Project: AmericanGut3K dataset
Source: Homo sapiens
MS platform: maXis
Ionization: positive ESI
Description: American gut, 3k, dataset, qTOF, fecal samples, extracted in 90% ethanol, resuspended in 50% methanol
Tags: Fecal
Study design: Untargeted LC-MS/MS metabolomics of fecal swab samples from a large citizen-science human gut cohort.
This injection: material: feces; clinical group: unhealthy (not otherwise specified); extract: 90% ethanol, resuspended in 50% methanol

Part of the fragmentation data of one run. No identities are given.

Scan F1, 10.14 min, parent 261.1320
#M/Z	height
261.131	1000
233.136	37
201.131	49
191.030	61
166.098	49
97.074	77
96.078	65
91.978	54

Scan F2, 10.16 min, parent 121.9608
#M/Z	height
122.095	118
122.070	86
122.047	17
121.966	1000
121.031	15

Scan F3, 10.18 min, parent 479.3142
#M/Z	height
477.275	316
410.987	316
334.983	316
311.301	329
311.135	1000
283.018	382
249.067	303
200.973	329
184.888	303
170.030	474
162.996	382
116.992	316
109.102	513
82.943	303

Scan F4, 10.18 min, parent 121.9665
#M/Z	height
121.966	1000
95.061	21

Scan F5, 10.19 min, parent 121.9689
#M/Z	height
121.966	1000
84.045	26

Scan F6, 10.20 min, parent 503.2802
#M/Z	height
503.282	1000
501.365	231
500.380	84
457.255	84
418.984	81
396.992	98
361.093	86
321.018	78
286.833	101
243.235	127
211.994	124
209.150	84
181.121	115
162.995	98

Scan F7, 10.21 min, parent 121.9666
#M/Z	height
121.965	1000
105.076	48
95.055	44
83.060	21
80.938	22

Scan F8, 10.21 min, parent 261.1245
#M/Z	height
203.034	234
199.087	221
158.057	312
91.980	312
90.974	1000

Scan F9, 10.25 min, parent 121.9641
#M/Z	height
121.965	1000
107.059	12
103.953	17
98.947	20
82.065	25

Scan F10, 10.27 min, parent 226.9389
#M/Z	height
204.019	70
184.205	41
184.022	47
158.962	563
90.976	1000

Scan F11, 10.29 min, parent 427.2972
#M/Z	height
425.369	338
407.160	312
361.013	468
291.161	312
256.895	429
226.954	935
190.904	364
190.024	675
175.020	299
158.966	377
141.168	403
140.053	325
98.916	429
90.976	1000

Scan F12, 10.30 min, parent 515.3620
#M/Z	height
515.359	1000
457.347	50
448.995	57
407.233	52
398.205	52
380.029	59
321.854	63
301.011	48
251.013	59
228.236	50
179.074	59
172.096	57
101.074	46
88.996	46

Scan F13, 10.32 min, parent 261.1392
#M/Z	height
217.135	363
216.037	409
174.015	591
90.977	1000

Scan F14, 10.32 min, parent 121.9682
#M/Z	height
121.966	1000
103.957	14
94.066	15

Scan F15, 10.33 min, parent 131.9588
#M/Z	height
131.960	163
121.965	1000
86.094	116

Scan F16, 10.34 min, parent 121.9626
#M/Z	height
121.966	1000
82.065	13

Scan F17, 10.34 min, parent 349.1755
#M/Z	height
349.181	1000
305.215	95
293.151	63
280.143	57
268.058	52
227.195	60
213.011	66
167.087	57
85.092	98

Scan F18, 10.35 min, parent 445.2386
#M/Z	height
445.244	1000
443.340	254
443.299	292
442.328	78
399.240	124
399.202	59
378.279	61
363.109	61
235.906	55
222.957	55
176.072	63
170.033	73
107.970	55
94.044	59

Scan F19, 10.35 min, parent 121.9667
#M/Z	height
122.063	37
121.966	1000
121.921	37
121.085	26
121.069	17

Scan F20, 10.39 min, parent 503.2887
#M/Z	height
501.325	628
500.769	535
462.179	605
458.282	907
394.934	581
371.158	628
362.950	814
306.082	512
207.006	605
190.896	488
168.045	1000
164.843	581
107.084	605
102.068	605

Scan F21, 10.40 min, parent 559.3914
#M/Z	height
557.373	443
556.438	443
556.365	1000
515.323	443
457.280	586
404.896	414
349.218	414
339.943	500
326.942	414
295.920	500
293.911	457
233.025	514
228.031	428
226.949	471

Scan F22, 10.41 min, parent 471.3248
#M/Z	height
471.327	1000
469.416	96
468.302	96
401.033	71
340.977	68
253.101	68
249.042	71
234.023	85
205.193	88
203.098	121
198.969	71
170.005	74
152.001	77
85.099	63

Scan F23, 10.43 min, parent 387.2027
#M/Z	height
387.197	1000
385.329	118
385.262	424
385.197	69
384.711	92
367.283	79
341.194	421
261.073	76
241.921	89
225.120	99
222.983	66
154.055	72
152.080	89
119.977	89

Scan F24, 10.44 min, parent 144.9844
#M/Z	height
144.982	345
131.961	180
121.966	1000

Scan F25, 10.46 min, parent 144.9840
#M/Z	height
144.982	344
131.961	185
121.965	1000

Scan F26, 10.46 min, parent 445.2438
#M/Z	height
445.241	1000
443.296	529
443.227	59
441.824	46
429.259	56
399.244	130
353.215	51
341.187	79
298.037	92
255.006	53
242.918	53
180.100	64
177.163	66
113.061	81

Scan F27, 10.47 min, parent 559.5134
#M/Z	height
559.515	1000
557.418	49
556.391	125
552.128	39
516.315	40
515.362	36
470.445	40
422.874	35
411.176	35
294.935	37
226.949	109
148.009	39
101.073	37
88.044	34

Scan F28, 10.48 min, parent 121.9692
#M/Z	height
98.953	531
82.064	1000

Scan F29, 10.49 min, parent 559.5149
#M/Z	height
559.516	1000
557.364	86
516.322	30
411.277	39
358.976	44
272.241	36
267.119	34
254.943	27
226.948	50
222.874	29
175.134	32
162.050	29
135.091	29
87.042	39

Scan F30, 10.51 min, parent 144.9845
#M/Z	height
144.981	295
131.961	134
121.965	1000
